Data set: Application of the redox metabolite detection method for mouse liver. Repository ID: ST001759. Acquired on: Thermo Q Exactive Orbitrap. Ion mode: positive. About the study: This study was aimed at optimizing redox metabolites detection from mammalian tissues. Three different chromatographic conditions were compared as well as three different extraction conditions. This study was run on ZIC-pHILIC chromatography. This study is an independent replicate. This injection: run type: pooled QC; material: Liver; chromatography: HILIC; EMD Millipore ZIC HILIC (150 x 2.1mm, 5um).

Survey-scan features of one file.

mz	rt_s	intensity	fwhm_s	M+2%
304.023	734	3.4e4	24	-
564.888	734	3.1e4	18	-
123.081	734	2.9e4	59	-
178.123	734	2.8e4	107	-
244.191	734	2.7e4	42	-
239.128	734	2.7e4	13	-
251.047	734	2.5e4	26	-
686.200	734	2.0e4	22	-
464.081	736	3.8e4	11	-
493.350	736	3.7e4	50	-
197.154	736	3.3e4	28	-
415.211	736	3.0e4	151	-
125.038	736	2.8e4	20	-
109.101	736	2.2e4	39	-
299.931	736	2.1e4	13	-
308.279	736	2.0e4	13	-
164.128	736	1.7e4	9	-
383.905	738	7.4e4	31	-
384.939	738	6.0e4	33	-
202.069	738	3.8e4	9	-
256.263	738	3.7e4	61	-
348.070	738	3.3e4	11	-
204.123	738	2.9e4	22	-
235.154	738	2.4e4	28	-
182.024	738	2.2e4	13	-
294.122	738	2.0e4	15	-
166.098	738	1.9e4	18	-
172.097	740	2.6e4	22	-
178.131	740	2.3e4	15	-
573.491	740	2.1e4	9	-
193.159	740	1.9e4	13	-
121.101	740	1.6e4	9	-
157.134	742	3.0e4	50	-
115.075	742	2.7e4	77	-
120.044	742	2.3e4	28	-
422.338	742	1.8e4	11	-
238.099	745	2.7e4	59	-
278.269	745	2.6e4	31	-
231.159	745	2.6e4	11	-
460.269	745	2.4e4	13	-
135.081	745	2.1e4	15	-
220.133	745	2.1e4	15	-
189.149	745	2.0e4	24	-
144.102	745	2.0e4	15	-
218.984	747	3.0e4	9	-
102.091	747	2.9e4	72	-
143.082	747	2.8e4	22	-
154.086	747	2.3e4	74	-
223.097	747	2.1e4	9	-
417.040	747	2.1e4	11	-
157.086	747	1.9e4	11	-
220.925	747	1.9e4	13	-
708.487	747	1.9e4	15	-
179.128	749	2.4e4	31	-
195.138	749	2.1e4	11	-
185.154	749	2.0e4	11	-
166.098	749	2.0e4	15	-
117.960	749	2.0e4	18	-
327.253	749	1.9e4	20	-
117.139	751	3.7e4	42	-
186.912	751	2.9e4	37	-
180.160	751	2.8e4	24	-
275.258	751	2.6e4	11	-
177.112	751	2.5e4	24	-
221.111	751	2.0e4	9	-
317.149	751	1.8e4	18	-
164.921	753	3.2e4	33	-
148.025	753	3.1e4	103	-
170.926	753	2.6e4	9	-
118.065	753	2.1e4	18	-
178.036	755	4.0e4	250	-
244.933	755	3.3e4	28	-
217.950	755	3.2e4	70	-
218.984	755	3.2e4	31	-
225.196	755	2.6e4	68	-
297.960	755	2.5e4	18	-
168.138	755	2.1e4	11	-
448.350	755	1.7e4	22	-
468.389	758	2.9e4	24	-
125.038	758	2.9e4	9	-
302.869	758	2.6e4	26	-
102.055	758	2.5e4	37	-
198.113	758	2.4e4	33	-
133.101	758	1.9e4	13	-
137.025	758	1.8e4	11	-
98.984	760	6.1e4	31	-
120.972	760	4.4e4	273	-
220.133	760	2.6e4	20	-
126.091	760	2.6e4	9	-
173.118	760	2.5e4	24	-
132.102	760	2.4e4	39	-
304.300	760	1.9e4	11	-
153.132	760	1.8e4	15	-
573.491	760	1.6e4	11	-
259.190	760	1.5e4	9	-
164.128	762	3.7e4	28	-
445.120	762	2.8e4	37	-
179.128	762	2.6e4	22	-
144.102	762	2.4e4	11	-
137.096	762	2.2e4	13	-
